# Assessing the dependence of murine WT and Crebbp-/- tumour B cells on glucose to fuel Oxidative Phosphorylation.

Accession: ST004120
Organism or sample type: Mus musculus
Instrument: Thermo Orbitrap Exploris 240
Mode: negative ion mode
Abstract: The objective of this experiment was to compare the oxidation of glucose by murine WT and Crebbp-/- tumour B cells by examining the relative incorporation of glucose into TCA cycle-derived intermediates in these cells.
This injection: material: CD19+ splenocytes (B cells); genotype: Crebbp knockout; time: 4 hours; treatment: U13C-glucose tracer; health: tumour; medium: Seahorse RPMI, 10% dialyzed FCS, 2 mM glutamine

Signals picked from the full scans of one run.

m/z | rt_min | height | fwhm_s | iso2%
163.062 | 5.63 | 1.3e6 | 7 | -
124.122 | 5.70 | 1.7e6 | 5 | -
170.997 | 5.70 | 9.1e5 | 20 | -
124.122 | 5.74 | 2.8e6 | 3 | -
80.965 | 5.74 | 9.2e5 | 8 | -
81.046 | 5.76 | 1.5e6 | 9 | -
172.958 | 5.76 | 9.7e5 | 8 | -
94.981 | 5.77 | 2.9e6 | 6 | -
170.997 | 5.77 | 1.0e6 | 39 | -
124.122 | 5.79 | 3.2e6 | 7 | 1
163.062 | 5.79 | 1.4e6 | 9 | -
80.965 | 5.82 | 9.4e5 | 8 | -
166.054 | 5.84 | 7.5e6 | 16 | -
135.093 | 5.84 | 1.1e6 | 42 | -
78.919 | 5.85 | 8.9e5 | 5 | -
94.981 | 5.88 | 2.7e6 | 4 | -
81.046 | 5.90 | 1.4e6 | 10 | -
80.917 | 5.94 | 1.3e6 | 15 | -
78.919 | 5.94 | 1.2e6 | 7 | -
163.062 | 5.96 | 1.3e6 | 7 | -
114.056 | 5.96 | 7.5e5 | 5 | -
172.958 | 6.01 | 7.5e5 | 4 | -
163.062 | 6.02 | 1.4e6 | 6 | -
166.054 | 6.05 | 7.6e6 | 7 | -
94.981 | 6.05 | 2.6e6 | 3 | -
172.958 | 6.05 | 7.7e5 | 8 | -
114.056 | 6.07 | 2.1e6 | 8 | 1
94.981 | 6.08 | 2.7e6 | 20 | -
81.046 | 6.08 | 1.4e6 | 7 | -
80.965 | 6.12 | 9.7e5 | 13 | -
163.062 | 6.18 | 1.3e6 | 26 | -
96.970 | 6.21 | 2.1e6 | 5 | -
96.970 | 6.26 | 3.7e6 | 4 | -
226.996 | 6.26 | 2.4e6 | 18 | 34
98.967 | 6.26 | 1.4e6 | 6 | -
208.935 | 6.32 | 6.0e6 | 12 | -
210.932 | 6.32 | 2.5e6 | 12 | -
286.912 | 6.32 | 1.8e6 | 11 | -
196.065 | 6.32 | 1.1e6 | 7 | -
288.909 | 6.32 | 7.6e5 | 11 | -
96.970 | 6.35 | 7.2e6 | 8 | -
98.967 | 6.36 | 2.5e6 | 4 | -
312.908 | 6.36 | 1.8e6 | 16 | 45
330.919 | 6.38 | 2.1e6 | 15 | 49
169.098 | 6.38 | 1.4e6 | 17 | -
92.928 | 6.39 | 1.2e6 | 10 | -
98.967 | 6.41 | 3.0e6 | 3 | -
196.065 | 6.41 | 1.4e6 | 11 | 5
94.925 | 6.41 | 8.6e5 | 19 | -
180.067 | 6.41 | 7.5e5 | 11 | -
246.057 | 6.43 | 7.7e6 | 24 | 38
98.967 | 6.46 | 3.4e6 | 4 | -
98.967 | 6.53 | 3.8e6 | 3 | -
96.970 | 6.55 | 1.0e7 | 6 | -
98.967 | 6.55 | 3.9e6 | 4 | -
287.052 | 6.56 | 1.5e6 | 7 | 4
96.970 | 6.70 | 1.3e7 | 5 | 40
88.004 | 6.73 | 7.7e5 | 18 | 6
117.019 | 6.75 | 8.3e5 | 18 | -
196.065 | 6.77 | 1.1e6 | 19 | -
87.009 | 6.77 | 8.3e5 | 31 | -
312.908 | 6.78 | 1.3e6 | 5 | 41
210.932 | 6.80 | 1.9e6 | 6 | -
291.066 | 6.80 | 1.7e6 | 6 | -
286.912 | 6.80 | 1.5e6 | 8 | -
223.068 | 6.81 | 1.3e7 | 6 | -
208.935 | 6.81 | 4.4e6 | 9 | -
225.066 | 6.81 | 4.3e6 | 6 | -
217.048 | 6.81 | 1.0e6 | 7 | 35
222.065 | 6.81 | 7.4e5 | 6 | -
187.092 | 6.83 | 1.9e6 | 10 | -
94.981 | 6.84 | 2.1e6 | 19 | -
226.996 | 6.86 | 3.2e6 | 15 | 35
80.965 | 6.86 | 1.1e6 | 38 | -
81.046 | 6.87 | 1.1e6 | 12 | -
166.054 | 6.89 | 5.2e6 | 8 | -
94.981 | 6.90 | 2.4e6 | 6 | -
166.054 | 6.97 | 6.7e6 | 5 | -
80.965 | 6.97 | 1.1e6 | 13 | -
166.054 | 7.03 | 7.1e6 | 27 | 1
172.958 | 7.04 | 1.1e6 | 9 | -
221.053 | 7.06 | 9.8e5 | 4 | -
81.046 | 7.12 | 1.1e6 | 11 | -
163.062 | 7.14 | 1.3e6 | 52 | -
80.965 | 7.15 | 1.1e6 | 6 | -
118.051 | 7.17 | 3.1e6 | 5 | -
304.134 | 7.20 | 3.7e6 | 9 | 2
221.053 | 7.23 | 3.4e6 | 14 | -
223.050 | 7.23 | 1.2e6 | 16 | -
118.051 | 7.24 | 3.2e6 | 7 | -
81.046 | 7.28 | 1.1e6 | 28 | -
94.981 | 7.29 | 2.8e6 | 36 | -
124.007 | 7.29 | 1.6e6 | 3 | -
170.997 | 7.29 | 9.1e5 | 92 | 7
124.007 | 7.35 | 1.0e7 | 3 | -
335.095 | 7.37 | 1.8e6 | 21 | -
310.091 | 7.41 | 1.5e6 | 17 | -
126.003 | 7.41 | 9.8e5 | 6 | -
624.066 | 7.43 | 9.4e5 | 7 | 22
249.022 | 7.45 | 3.5e6 | 9 | 9
499.051 | 7.45 | 1.8e6 | 9 | 15
130.051 | 7.45 | 1.2e6 | 9 | -
124.007 | 7.46 | 2.4e7 | 10 | 1
80.965 | 7.46 | 1.1e6 | 16 | -
271.004 | 7.51 | 1.5e6 | 16 | 10
175.025 | 7.52 | 1.8e6 | 10 | 1
124.007 | 7.57 | 1.1e7 | 7 | -
166.054 | 7.63 | 5.8e6 | 14 | -
194.906 | 7.63 | 1.7e6 | 4 | -
163.062 | 7.63 | 1.3e6 | 6 | -
172.958 | 7.63 | 8.2e5 | 6 | -
172.958 | 7.68 | 1.0e6 | 6 | -
94.981 | 7.69 | 2.7e6 | 4 | -
94.981 | 7.72 | 2.7e6 | 15 | -
145.062 | 7.77 | 1.6e7 | 4 | -
319.027 | 7.77 | 1.2e6 | 13 | 7
167.044 | 7.77 | 9.0e5 | 13 | -
81.046 | 7.79 | 1.1e6 | 37 | -
313.113 | 7.80 | 2.9e6 | 8 | -
356.150 | 7.80 | 2.3e6 | 10 | -
145.062 | 7.82 | 1.9e7 | 6 | 1
131.046 | 7.83 | 3.6e6 | 4 | -
291.131 | 7.83 | 7.9e5 | 7 | -
80.965 | 7.85 | 1.1e6 | 43 | -
299.097 | 7.88 | 1.2e6 | 7 | -
131.046 | 7.91 | 7.2e6 | 6 | 1
346.056 | 7.92 | 2.4e6 | 10 | 8
351.072 | 7.92 | 1.1e6 | 10 | 13
94.981 | 8.00 | 2.8e6 | 3 | -
94.981 | 8.03 | 2.9e6 | 7 | -
194.906 | 8.05 | 1.9e6 | 4 | -
306.076 | 8.08 | 1.4e7 | 10 | 5
328.059 | 8.08 | 8.1e5 | 12 | 5
161.046 | 8.10 | 1.1e6 | 7 | -
146.046 | 8.14 | 2.5e7 | 5 | -
128.035 | 8.16 | 1.1e6 | 6 | 5
357.134 | 8.20 | 1.7e6 | 11 | 7
146.046 | 8.22 | 3.5e7 | 7 | 6
315.081 | 8.22 | 3.1e6 | 9 | 12
94.981 | 8.22 | 2.4e6 | 3 | -
163.062 | 8.22 | 1.3e6 | 53 | -
128.035 | 8.22 | 1.2e6 | 6 | 4
102.056 | 8.22 | 9.5e5 | 12 | 4
96.970 | 8.25 | 8.9e5 | 23 | -
132.030 | 8.29 | 1.4e6 | 3 | -
96.970 | 8.33 | 3.7e6 | 5 | -
244.059 | 8.36 | 3.5e6 | 9 | 1
182.059 | 8.36 | 2.7e6 | 8 | -
78.959 | 8.36 | 8.6e5 | 7 | -
96.970 | 8.37 | 4.1e6 | 8 | -
132.030 | 8.40 | 3.0e7 | 7 | -
80.965 | 8.42 | 1.1e6 | 18 | -
315.096 | 8.43 | 8.8e5 | 8 | 8
133.034 | 8.45 | 2.7e6 | 11 | -
135.040 | 8.45 | 1.2e6 | 9 | 2
88.040 | 8.45 | 1.1e6 | 8 | 5
174.041 | 8.45 | 9.3e5 | 8 | -
132.030 | 8.46 | 2.9e7 | 8 | 6
287.050 | 8.46 | 2.4e6 | 8 | 14
81.046 | 8.46 | 9.4e5 | 15 | -
94.981 | 8.48 | 2.8e6 | 19 | -
343.118 | 8.48 | 8.4e5 | 10 | 8
172.958 | 8.64 | 1.7e6 | 6 | -
163.062 | 8.64 | 1.2e6 | 6 | -
94.981 | 8.65 | 3.8e6 | 12 | -
194.906 | 8.68 | 4.1e6 | 5 | -
163.062 | 8.68 | 1.2e6 | 7 | -
132.030 | 8.70 | 3.0e6 | 9 | -
172.958 | 8.75 | 2.3e6 | 14 | -
94.981 | 8.78 | 3.4e6 | 4 | -
163.062 | 8.79 | 1.2e6 | 7 | -
94.981 | 8.81 | 3.3e6 | 7 | -
80.965 | 8.81 | 9.0e5 | 9 | -
81.046 | 8.81 | 8.8e5 | 8 | -
147.030 | 8.86 | 1.6e6 | 7 | 3
612.094 | 8.87 | 7.8e5 | 8 | 26
170.997 | 8.89 | 8.0e5 | 21 | -
194.906 | 8.97 | 3.8e6 | 4 | -
426.022 | 8.98 | 3.0e6 | 14 | 9
431.039 | 8.98 | 1.4e6 | 14 | 12
145.014 | 9.00 | 3.9e6 | 7 | 6
140.012 | 9.00 | 2.3e6 | 3 | -
101.024 | 9.00 | 1.5e6 | 8 | 5
351.099 | 9.03 | 8.2e5 | 7 | 6
80.965 | 9.04 | 9.7e5 | 13 | -
81.046 | 9.04 | 8.9e5 | 14 | -
303.013 | 9.04 | 8.8e5 | 6 | -
140.012 | 9.06 | 7.7e6 | 6 | 1
281.031 | 9.06 | 3.6e6 | 6 | 2
194.906 | 9.06 | 2.2e6 | 5 | -
163.062 | 9.06 | 1.2e6 | 14 | -
116.929 | 9.06 | 9.8e5 | 4 | -
78.959 | 9.07 | 1.8e6 | 5 | -
96.970 | 9.07 | 1.4e6 | 31 | -
237.989 | 9.09 | 2.2e6 | 8 | -
194.946 | 9.10 | 5.0e6 | 4 | -
196.895 | 9.10 | 1.3e6 | 6 | -
531.919 | 9.13 | 9.9e5 | 5 | -
629.896 | 9.13 | 8.5e5 | 5 | -
96.970 | 9.15 | 8.4e7 | 4 | -
176.936 | 9.15 | 4.3e7 | 4 | -
202.079 | 9.15 | 2.2e6 | 5 | -
81.046 | 9.17 | 9.5e5 | 8 | -
158.925 | 9.18 | 1.9e6 | 7 | -
96.970 | 9.20 | 1.3e8 | 6 | 1
194.946 | 9.20 | 7.4e7 | 6 | 2
176.936 | 9.20 | 5.0e7 | 4 | 2
292.923 | 9.20 | 2.5e7 | 12 | 3
78.959 | 9.20 | 2.4e7 | 6 | -
390.900 | 9.20 | 6.8e6 | 17 | 3
254.913 | 9.20 | 1.5e6 | 8 | -
684.831 | 9.20 | 1.3e6 | 11 | -
174.947 | 9.20 | 8.2e5 | 8 | -
308.057 | 9.20 | 7.4e5 | 179 | -
488.877 | 9.21 | 3.4e6 | 16 | -
586.854 | 9.21 | 2.0e6 | 13 | -
158.925 | 9.21 | 2.0e6 | 7 | -
782.808 | 9.21 | 8.2e5 | 10 | -
78.959 | 9.23 | 2.4e7 | 11 | -
414.846 | 9.23 | 1.9e6 | 24 | 4
96.970 | 9.26 | 9.3e7 | 5 | -
512.823 | 9.29 | 4.9e6 | 26 | -
163.062 | 9.29 | 1.3e6 | 9 | -
96.970 | 9.32 | 4.9e7 | 10 | -
115.004 | 9.32 | 7.4e5 | 5 | 6
610.800 | 9.34 | 2.3e6 | 27 | 5
133.014 | 9.35 | 8.4e6 | 4 | 7
78.959 | 9.37 | 6.7e6 | 12 | -
80.965 | 9.37 | 1.1e6 | 23 | -
133.014 | 9.38 | 8.1e6 | 8 | 7
163.062 | 9.41 | 1.3e6 | 37 | -
412.882 | 9.46 | 1.4e6 | 31 | -
81.046 | 9.46 | 9.1e5 | 52 | -
135.030 | 9.49 | 8.3e5 | 6 | 4
314.905 | 9.52 | 1.1e6 | 46 | -
96.970 | 9.57 | 1.8e7 | 8 | -
571.068 | 9.60 | 2.0e6 | 8 | 18
576.085 | 9.60 | 1.6e6 | 8 | 9
196.895 | 9.61 | 8.5e6 | 4 | -
78.959 | 9.61 | 2.9e6 | 6 | -
197.895 | 9.61 | 8.8e5 | 4 | -
178.884 | 9.61 | 7.8e5 | 4 | -
78.959 | 9.64 | 2.4e6 | 3 | -
334.880 | 9.68 | 1.3e6 | 53 | -
80.965 | 9.68 | 9.7e5 | 19 | -
78.959 | 9.69 | 2.1e6 | 9 | -
96.970 | 9.74 | 1.2e7 | 12 | -
402.995 | 9.74 | 1.4e6 | 11 | 11
408.012 | 9.74 | 1.1e6 | 10 | 7
505.988 | 9.80 | 4.6e6 | 16 | 10
511.005 | 9.80 | 2.1e6 | 14 | 12
170.997 | 9.83 | 8.0e5 | 184 | -
176.936 | 9.86 | 2.6e6 | 6 | -
196.895 | 9.88 | 5.1e6 | 4 | -
194.906 | 9.88 | 1.1e6 | 5 | -
96.960 | 9.91 | 7.8e5 | 11 | -
254.913 | 9.92 | 1.7e6 | 47 | -
96.970 | 9.97 | 6.6e6 | 12 | -
196.895 | 10.00 | 6.4e6 | 4 | -
96.960 | 10.00 | 2.7e6 | 6 | -
194.906 | 10.00 | 2.5e6 | 4 | -
116.929 | 10.00 | 1.5e6 | 4 | -
274.872 | 10.00 | 1.1e6 | 4 | -
80.965 | 10.00 | 9.9e5 | 12 | -
196.895 | 10.06 | 5.0e6 | 6 | -
194.906 | 10.06 | 2.8e6 | 6 | -
166.054 | 10.06 | 1.7e6 | 39 | -
274.872 | 10.06 | 1.2e6 | 6 | -
96.960 | 10.09 | 4.3e6 | 9 | -
94.981 | 10.09 | 1.6e6 | 12 | -
194.928 | 10.09 | 9.5e5 | 10 | -
163.062 | 10.14 | 1.2e6 | 10 | -
96.970 | 10.17 | 4.9e6 | 5 | -
80.965 | 10.17 | 9.1e5 | 13 | -
94.981 | 10.22 | 1.6e6 | 7 | -
194.906 | 10.25 | 9.4e5 | 8 | -
163.062 | 10.33 | 1.1e6 | 9 | -
174.937 | 10.33 | 1.1e6 | 6 | -
194.927 | 10.34 | 2.4e6 | 3 | -
96.970 | 10.36 | 3.7e6 | 4 | -
96.960 | 10.38 | 7.3e6 | 9 | -
194.928 | 10.38 | 3.6e6 | 4 | -
194.937 | 10.38 | 1.1e6 | 14 | -
96.970 | 10.44 | 3.9e6 | 10 | -
173.009 | 10.45 | 3.9e6 | 7 | 7
129.019 | 10.45 | 1.5e6 | 8 | 6
96.970 | 10.47 | 3.5e6 | 4 | -
80.965 | 10.48 | 9.0e5 | 26 | -
116.929 | 10.52 | 1.8e6 | 3 | -
96.960 | 10.56 | 2.5e6 | 13 | -
194.906 | 10.58 | 3.4e6 | 4 | -
196.895 | 10.58 | 2.1e6 | 8 | -
272.883 | 10.58 | 8.2e5 | 4 | -
274.872 | 10.58 | 7.9e5 | 7 | -
94.981 | 10.70 | 1.7e6 | 29 | -
163.062 | 10.74 | 1.1e6 | 30 | -
94.981 | 10.75 | 1.6e6 | 6 | -
194.906 | 10.77 | 5.9e6 | 4 | -
272.883 | 10.77 | 1.1e6 | 4 | -
116.929 | 10.81 | 3.3e6 | 4 | -
80.965 | 10.89 | 8.9e5 | 8 | -
116.929 | 10.92 | 1.8e6 | 4 | -
272.883 | 10.92 | 1.0e6 | 4 | -
163.062 | 10.97 | 1.1e6 | 8 | -
94.981 | 10.99 | 1.7e6 | 14 | -
191.020 | 11.03 | 7.6e6 | 9 | -
80.965 | 11.05 | 8.4e5 | 9 | -
194.906 | 11.07 | 6.6e6 | 3 | -
116.929 | 11.07 | 3.3e6 | 4 | -
96.970 | 11.07 | 2.6e6 | 5 | -
272.883 | 11.07 | 1.2e6 | 4 | -
191.020 | 11.11 | 7.2e6 | 8 | 1
96.970 | 11.11 | 2.4e6 | 4 | -
94.981 | 11.11 | 1.7e6 | 5 | -
116.929 | 11.14 | 1.5e6 | 6 | -
194.906 | 11.18 | 3.3e6 | 5 | -
163.062 | 11.19 | 1.1e6 | 9 | -
94.981 | 11.22 | 1.7e6 | 8 | -
272.883 | 11.22 | 1.2e6 | 4 | -
191.020 | 11.25 | 6.5e6 | 4 | -
94.981 | 11.30 | 1.8e6 | 5 | -
192.023 | 11.35 | 9.3e5 | 47 | -
80.965 | 11.38 | 8.2e5 | 14 | -
166.054 | 11.40 | 2.0e6 | 79 | -
163.062 | 11.40 | 1.1e6 | 13 | -
194.906 | 11.41 | 2.9e6 | 6 | -
116.929 | 11.41 | 2.7e6 | 4 | -
94.981 | 11.46 | 1.8e6 | 13 | -
96.970 | 11.56 | 1.9e6 | 5 | -
194.906 | 11.57 | 3.5e6 | 4 | -
116.929 | 11.57 | 1.8e6 | 4 | -
195.906 | 11.62 | 8.6e5 | 4 | -
272.883 | 11.62 | 8.4e5 | 7 | -
94.981 | 11.67 | 1.9e6 | 6 | -
80.965 | 11.67 | 8.4e5 | 18 | -
116.929 | 11.73 | 9.8e5 | 9 | -
94.981 | 11.77 | 1.9e6 | 5 | -
194.906 | 11.78 | 3.4e6 | 7 | -
94.981 | 11.81 | 1.9e6 | 5 | -
80.965 | 11.81 | 8.0e5 | 6 | -
194.906 | 11.83 | 2.7e6 | 4 | -
166.054 | 11.85 | 2.0e6 | 23 | -
96.970 | 11.88 | 1.6e6 | 16 | -
163.062 | 11.88 | 1.0e6 | 18 | -
80.965 | 11.91 | 7.9e5 | 6 | -
94.981 | 11.94 | 1.9e6 | 5 | -
80.965 | 11.96 | 7.9e5 | 4 | -
94.981 | 11.97 | 1.9e6 | 11 | -
96.970 | 12.09 | 1.4e6 | 11 | -
163.062 | 12.09 | 1.0e6 | 23 | -
166.054 | 12.10 | 2.0e6 | 9 | -
94.981 | 12.10 | 2.0e6 | 11 | -
194.906 | 12.17 | 1.9e6 | 5 | -
166.054 | 12.18 | 2.0e6 | 9 | -
96.970 | 12.20 | 1.4e6 | 4 | -
80.965 | 12.26 | 7.6e5 | 11 | -
194.906 | 12.39 | 5.0e6 | 3 | -
195.906 | 12.39 | 8.2e5 | 4 | -
166.054 | 12.43 | 2.0e6 | 37 | -
194.906 | 12.43 | 1.4e6 | 10 | -
96.970 | 12.43 | 1.3e6 | 6 | -
163.062 | 12.44 | 1.0e6 | 5 | -
94.981 | 12.47 | 2.1e6 | 8 | -
96.970 | 12.52 | 1.2e6 | 11 | -
94.981 | 12.54 | 2.1e6 | 7 | -
173.104 | 12.56 | 2.3e6 | 7 | -
172.958 | 12.56 | 8.2e5 | 10 | -
80.965 | 12.56 | 7.8e5 | 9 | -
173.104 | 12.60 | 2.1e6 | 6 | -
163.062 | 12.65 | 1.0e6 | 28 | -
80.965 | 12.65 | 7.9e5 | 37 | -
194.906 | 12.67 | 3.6e6 | 4 | -
96.970 | 12.68 | 1.2e6 | 14 | -
94.981 | 12.70 | 2.0e6 | 7 | -
194.906 | 12.73 | 4.2e6 | 4 | -
172.958 | 12.78 | 7.7e5 | 31 | -
94.981 | 12.83 | 2.1e6 | 12 | -
194.906 | 12.93 | 3.1e6 | 4 | -
94.981 | 12.94 | 2.0e6 | 3 | -
96.970 | 12.94 | 1.1e6 | 15 | -
166.054 | 12.98 | 2.0e6 | 21 | -
94.981 | 13.01 | 2.0e6 | 7 | -
94.981 | 13.04 | 2.0e6 | 8 | -
194.906 | 13.12 | 4.1e6 | 6 | -
94.981 | 13.25 | 2.1e6 | 4 | -
166.054 | 13.28 | 2.0e6 | 11 | -
163.062 | 13.30 | 9.7e5 | 17 | -
96.970 | 13.30 | 9.5e5 | 10 | -
80.965 | 13.40 | 7.4e5 | 9 | -
194.906 | 13.45 | 3.5e6 | 4 | -
94.981 | 13.46 | 2.0e6 | 13 | -
96.970 | 13.46 | 9.0e5 | 7 | -
166.054 | 13.48 | 2.0e6 | 7 | -
96.970 | 13.53 | 8.5e5 | 12 | -
163.062 | 13.54 | 9.4e5 | 10 | -
94.981 | 13.57 | 2.0e6 | 9 | -
166.054 | 13.59 | 1.9e6 | 9 | -
80.965 | 13.64 | 7.4e5 | 12 | -
94.981 | 13.70 | 1.9e6 | 8 | -
80.965 | 13.74 | 7.6e5 | 46 | -
